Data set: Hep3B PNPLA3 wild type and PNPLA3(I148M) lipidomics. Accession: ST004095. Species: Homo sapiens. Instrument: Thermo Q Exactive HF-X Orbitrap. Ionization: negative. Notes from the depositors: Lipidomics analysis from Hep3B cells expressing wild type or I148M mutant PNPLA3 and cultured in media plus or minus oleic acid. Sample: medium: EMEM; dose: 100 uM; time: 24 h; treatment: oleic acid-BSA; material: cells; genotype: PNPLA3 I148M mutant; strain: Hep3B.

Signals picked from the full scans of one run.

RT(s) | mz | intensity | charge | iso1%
705 | 736.5824 | 1.0e5 | - | -
705 | 1589.1492 | 7.2e4 | - | -
705 | 805.2269 | 6.4e4 | - | -
706 | 1550.2115 | 2.9e5 | 1 | 75
706 | 787.5715 | 1.1e5 | - | -
706 | 798.6944 | 1.1e5 | - | -
706 | 1539.1310 | 8.1e4 | 1 | 83
706 | 791.5968 | 7.7e4 | - | -
706 | 1530.1518 | 6.4e4 | - | -
707 | 927.5636 | 2.1e5 | 1 | 39
707 | 676.4921 | 1.7e5 | 1 | 46
707 | 754.5317 | 1.4e5 | - | -
707 | 1555.1641 | 1.4e5 | 1 | 57
707 | 1581.1806 | 1.4e5 | - | -
707 | 795.5902 | 1.1e5 | - | -
707 | 1001.5669 | 9.1e4 | - | -
707 | 1583.1893 | 7.0e4 | - | -
707 | 881.5639 | 6.7e4 | - | -
708 | 650.4976 | 2.7e5 | 1 | 32
708 | 933.5794 | 2.0e5 | 1 | 59
708 | 1543.1641 | 1.9e5 | 1 | 81
708 | 899.5661 | 1.7e5 | 1 | 50
708 | 731.5427 | 1.6e5 | - | -
708 | 920.5170 | 9.0e4 | - | -
708 | 855.5201 | 6.2e4 | - | -
708 | 946.5794 | 4.9e4 | - | -
709 | 582.5102 | 3.5e5 | 1 | 32
709 | 926.5358 | 1.2e5 | - | -
709 | 1536.1059 | 9.0e4 | - | -
709 | 920.5647 | 8.3e4 | - | -
709 | 1612.1505 | 7.0e4 | - | -
710 | 797.5176 | 2.0e5 | - | -
710 | 825.5490 | 1.9e5 | - | -
710 | 852.6240 | 6.6e4 | - | -
710 | 1549.1132 | 6.1e4 | - | -
710 | 211.0972 | 5.2e4 | - | -
710 | 799.0135 | 5.2e4 | - | -
710 | 790.1474 | 3.8e4 | - | -
711 | 297.2433 | 3.8e4 | - | -
711 | 1099.2718 | 1.2e5 | 1 | 84
711 | 1493.1288 | 8.1e4 | - | -
711 | 845.5317 | 5.8e4 | - | -
711 | 796.6417 | 5.5e4 | - | -
711 | 798.1861 | 5.3e4 | - | -
711 | 808.5518 | 5.1e4 | - | -
712 | 708.5462 | 2.6e5 | - | -
712 | 851.5631 | 1.1e5 | - | -
712 | 904.6083 | 8.9e4 | 1 | 87
712 | 239.0594 | 5.9e4 | - | -
712 | 1600.1496 | 5.2e4 | - | -
712 | 426.4032 | 4.2e4 | - | -
713 | 859.5530 | 2.0e5 | - | -
713 | 1562.1246 | 8.2e4 | - | -
713 | 1486.0862 | 4.4e4 | - | -
714 | 849.5491 | 3.3e5 | - | -
714 | 875.5673 | 3.3e5 | 1 | 73
714 | 810.5672 | 2.7e5 | - | -
714 | 922.5797 | 1.8e5 | - | -
714 | 770.4960 | 1.2e5 | - | -
714 | 271.2280 | 6.6e4 | - | -
714 | 1507.0586 | 5.1e4 | - | -
715 | 850.5572 | 3.0e5 | - | -
715 | 862.5973 | 1.3e5 | 1 | 58
715 | 1537.1078 | 7.3e4 | - | -
715 | 1510.0883 | 6.9e4 | - | -
715 | 1548.1157 | 6.0e4 | - | -
715 | 285.2075 | 5.1e4 | - | -
715 | 468.4503 | 4.8e4 | - | -
715 | 219.8782 | 4.7e4 | - | -
716 | 1519.1446 | 8.2e4 | - | -
716 | 1574.1310 | 7.2e4 | 1 | 102
716 | 744.5980 | 6.6e4 | - | -
716 | 851.6278 | 6.0e4 | - | -
716 | 764.1392 | 5.5e4 | - | -
717 | 762.6008 | 2.1e5 | - | -
717 | 811.5747 | 1.8e5 | - | -
717 | 672.4977 | 1.1e5 | - | -
717 | 952.5503 | 8.1e4 | - | -
717 | 1640.1692 | 5.5e4 | - | -
717 | 955.5528 | 3.8e5 | 1 | 53
717 | 900.4991 | 1.2e5 | 1 | 55
717 | 1655.1072 | 7.0e4 | - | -
717 | 838.5912 | 5.8e4 | - | -
718 | 894.4827 | 1.3e5 | - | -
718 | 923.5830 | 9.1e4 | 1 | 49
718 | 1023.5412 | 8.7e4 | - | -
718 | 1533.0779 | 6.8e4 | 1 | 145
718 | 1530.0513 | 5.9e4 | - | -
719 | 453.4313 | 1.6e5 | - | -
719 | 1538.1144 | 8.3e4 | 1 | 81
719 | 1550.1117 | 7.8e4 | - | -
719 | 1512.0970 | 7.8e4 | 1 | 86
719 | 831.6469 | 7.6e4 | - | -
719 | 829.5340 | 6.0e4 | - | -
719 | 880.5230 | 5.9e4 | - | -
719 | 727.5989 | 5.5e4 | - | -
719 | 766.9421 | 5.5e4 | - | -
719 | 233.9302 | 5.3e4 | - | -
719 | 232.9313 | 4.2e4 | - | -
720 | 756.5548 | 1.7e5 | - | -
